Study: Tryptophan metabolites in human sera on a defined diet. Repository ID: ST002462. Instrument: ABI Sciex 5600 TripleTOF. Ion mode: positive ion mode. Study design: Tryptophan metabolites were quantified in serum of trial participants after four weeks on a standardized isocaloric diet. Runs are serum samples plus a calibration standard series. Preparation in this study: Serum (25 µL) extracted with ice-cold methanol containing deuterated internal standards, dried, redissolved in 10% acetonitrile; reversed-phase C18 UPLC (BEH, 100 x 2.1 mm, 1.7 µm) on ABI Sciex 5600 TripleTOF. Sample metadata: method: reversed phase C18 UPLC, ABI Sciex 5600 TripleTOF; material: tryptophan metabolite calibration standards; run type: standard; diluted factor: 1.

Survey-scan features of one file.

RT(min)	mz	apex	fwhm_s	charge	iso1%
13.72	185.136	2.0e2	30	-	-
13.72	226.207	2.0e2	37	-	-
13.72	85.947	1.8e2	23	-	-
13.72	385.233	1.7e2	21	-	-
13.72	99.958	1.6e2	30	-	-
13.72	84.051	1.4e2	16	-	-
13.72	182.982	1.4e2	34	-	-
13.72	197.175	1.3e2	21	-	-
13.72	102.136	1.2e2	51	-	-
13.72	181.180	1.1e2	16	-	-
13.72	116.154	9.6e1	37	-	-
13.72	69.020	5.9e1	28	-	-
13.76	213.135	2.0e2	78	-	-
13.76	115.104	1.9e2	62	-	-
13.76	273.199	1.8e2	25	-	-
13.76	243.913	1.8e2	32	-	-
13.76	175.167	1.7e2	11	-	-
13.76	291.231	1.7e2	30	-	-
13.76	209.177	1.4e2	14	-	-
13.76	307.266	1.4e2	25	-	-
13.76	197.140	1.4e2	37	-	-
13.76	371.206	1.3e2	18	-	-
13.76	153.108	1.3e2	53	-	-
13.76	183.122	1.3e2	46	-	-
13.76	223.159	1.2e2	21	-	-
13.76	309.207	1.0e2	16	-	-
13.76	372.150	7.6e1	18	-	-
13.80	181.142	1.4e2	39	-	-
13.80	140.106	7.0e1	37	-	-
13.84	280.197	2.4e2	7	-	-
13.84	235.160	2.4e2	23	-	-
13.84	323.188	2.4e2	34	-	-
13.84	311.185	2.3e2	64	-	-
13.84	383.344	2.2e2	14	-	-
13.84	218.137	2.0e2	21	-	-
13.84	185.006	2.0e2	41	-	-
13.84	221.140	2.0e2	48	-	-
13.84	271.149	1.9e2	18	-	-
13.84	349.331	1.9e2	16	-	-
13.84	317.249	1.8e2	23	-	-
13.84	171.099	1.8e2	23	-	-
13.84	151.127	1.8e2	30	-	-
13.84	226.978	1.8e2	30	-	-
13.84	209.104	1.7e2	9	-	-
13.84	371.365	1.7e2	34	-	-
13.84	443.390	1.6e2	14	-	-
13.84	343.266	1.6e2	11	-	-
13.84	213.210	1.5e2	16	-	-
13.84	193.180	1.5e2	34	-	-
13.84	195.197	1.5e2	14	-	-
13.84	327.218	1.4e2	37	-	-
13.84	197.103	1.4e2	18	-	-
13.84	147.129	1.4e2	37	-	-
13.84	178.142	1.3e2	23	-	-
13.84	244.220	1.3e2	14	-	-
13.84	368.348	1.3e2	18	-	-
13.84	185.173	1.3e2	41	-	-
13.84	350.297	1.2e2	23	-	-
13.84	283.149	1.2e2	16	-	-
13.84	399.358	1.2e2	23	-	-
13.84	150.041	1.2e2	16	-	-
13.84	203.075	1.2e2	18	-	-
13.84	185.110	1.1e2	18	-	-
13.84	127.972	1.0e2	41	-	-
13.84	395.380	1.0e2	55	-	-
13.84	165.109	9.9e1	23	-	-
13.84	137.128	9.6e1	23	-	-
13.84	296.257	9.2e1	18	-	-
13.84	189.147	8.4e1	30	-	-
13.88	265.247	1.9e2	16	-	-
13.88	255.262	1.8e2	18	-	-
13.88	411.394	1.6e2	25	-	-
13.88	125.105	1.6e2	48	-	-
13.88	253.172	1.2e2	28	-	-
13.88	245.125	1.0e2	25	-	-
13.88	167.124	9.9e1	32	-	-
13.88	245.107	9.6e1	14	-	-
13.88	221.212	8.7e1	23	-	-
13.88	158.098	8.0e1	32	-	-
13.92	88.119	1.2e2	51	-	-
13.92	57.056	1.0e2	37	-	-
13.92	125.974	9.0e1	16	-	-
13.95	241.281	1.9e2	39	-	-
13.95	113.070	6.3e1	21	-	-
13.99	263.230	2.2e2	21	-	-
13.99	299.258	2.1e2	18	-	-
13.99	255.153	1.4e2	46	-	-
13.99	487.423	1.3e2	18	-	-
13.99	265.135	1.2e2	18	-	-
13.99	208.202	1.1e2	30	-	-
13.99	203.165	6.0e1	12	-	-
14.07	300.186	2.0e2	14	-	-
14.07	157.101	1.6e2	71	-	-
14.07	306.200	1.5e2	16	-	-
14.07	311.221	1.2e2	18	-	-
14.07	184.906	9.8e1	14	-	-
14.07	117.079	7.8e1	9	-	-
14.11	437.402	1.7e2	44	-	-
14.11	119.097	1.2e2	14	-	-
14.11	223.135	1.2e2	18	-	-
14.11	309.169	1.1e2	14	-	-
14.11	171.099	9.0e1	16	-	-
14.11	253.136	8.7e1	21	-	-
14.11	52.009	8.3e1	57	-	-
14.11	149.111	7.8e1	18	-	-
14.11	99.052	6.8e1	25	-	-
14.15	101.973	2.0e2	78	-	-
14.15	213.137	1.7e2	18	-	-
14.15	95.093	1.5e2	48	-	-
14.15	153.071	1.3e2	23	-	-
14.15	131.132	1.3e2	18	-	-
14.15	211.119	1.2e2	37	-	-
14.15	265.174	1.2e2	14	-	-
14.15	121.040	9.2e1	21	-	-
14.15	179.093	8.5e1	18	-	-
14.18	273.201	2.2e2	28	-	-
14.18	293.212	1.8e2	16	-	-
14.18	384.373	1.7e2	21	-	-
14.18	85.002	1.5e2	64	-	-
14.18	267.155	1.5e2	14	-	-
14.18	355.154	1.4e2	48	-	-
14.18	166.009	1.3e2	48	-	-
14.18	225.116	1.3e2	11	-	-
14.18	281.210	1.1e2	23	-	-
14.18	381.328	1.1e2	21	-	-
14.18	170.113	9.5e1	25	-	-
14.18	265.137	9.4e1	9	-	-
14.18	87.944	9.1e1	18	-	-
14.18	144.998	8.4e1	11	-	-
14.18	137.077	8.2e1	18	-	-
14.18	100.084	7.7e1	67	-	-
14.18	101.069	7.7e1	11	-	-
14.18	351.221	7.4e1	21	-	-
14.18	81.076	7.2e1	21	-	-
14.18	137.110	6.7e1	16	-	-
14.18	110.020	6.3e1	16	-	-
14.26	489.407	2.5e2	11	-	-
14.34	221.111	2.3e2	16	-	-
14.34	353.197	1.8e2	16	-	-
14.34	268.138	1.5e2	94	-	-
14.34	309.208	1.4e2	32	-	-
14.34	209.141	1.2e2	18	-	-
14.34	165.146	9.9e1	16	-	-
14.34	271.183	9.1e1	21	-	-
14.34	151.129	8.8e1	16	-	-
14.38	255.228	2.2e2	28	-	-
14.38	184.908	1.1e2	25	-	-
14.38	204.164	8.1e1	25	-	-
14.41	281.281	1.1e2	34	-	-
14.41	235.234	1.0e2	106	-	-
14.41	229.169	1.0e2	28	-	-
14.49	128.972	1.7e2	25	-	-
14.49	91.513	1.6e2	23	-	-
14.49	92.044	1.5e2	53	-	-
14.49	94.073	1.5e2	21	-	-
14.49	323.186	1.2e2	37	-	-
14.49	201.099	1.1e2	55	-	-
14.49	258.130	1.0e2	30	-	-
14.49	325.206	1.0e2	37	-	-
14.49	57.056	1.0e2	32	-	-
14.49	153.143	9.6e1	21	-	-
14.49	102.137	9.6e1	18	-	-
14.57	118.098	2.5e2	21	-	-
14.57	140.001	2.5e2	14	-	-
14.57	367.347	2.5e2	51	-	-
14.57	277.248	2.3e2	51	-	-
14.57	442.359	2.3e2	39	-	-
14.57	241.281	2.2e2	23	-	-
14.57	125.105	2.1e2	21	-	-
14.57	338.384	2.1e2	39	-	-
14.57	239.266	2.1e2	21	-	-
14.57	341.138	2.0e2	18	-	-
14.57	101.973	1.8e2	23	-	-
14.57	113.143	1.6e2	21	-	-
14.57	237.138	1.6e2	30	-	-
14.57	279.264	1.6e2	34	-	-
14.57	169.105	1.6e2	23	-	-
14.57	211.132	1.5e2	41	-	-
14.57	167.052	1.5e2	30	-	-
14.57	51.013	1.4e2	37	-	-
14.57	84.952	1.4e2	39	-	-
14.57	157.100	1.4e2	16	-	-
14.57	95.093	1.3e2	21	-	-
14.57	178.178	1.3e2	37	-	-
14.57	53.847	1.2e2	147	-	-
14.57	113.046	1.1e2	18	-	-
14.57	153.071	9.8e1	14	-	-
14.57	375.338	8.0e1	18	-	-
14.61	221.179	2.2e2	18	-	-
14.61	186.241	1.2e2	25	-	-
14.61	171.096	1.2e2	18	-	-
14.64	490.426	1.3e2	9	-	-
14.64	223.157	7.9e1	16	-	-
14.64	189.078	7.4e1	23	-	-
14.80	185.135	2.2e2	46	-	-
14.80	187.080	2.1e2	62	-	-
14.80	117.971	2.0e2	18	-	-
14.80	194.141	1.9e2	53	-	-
14.80	313.313	1.8e2	23	-	-
14.80	193.143	1.7e2	21	-	-
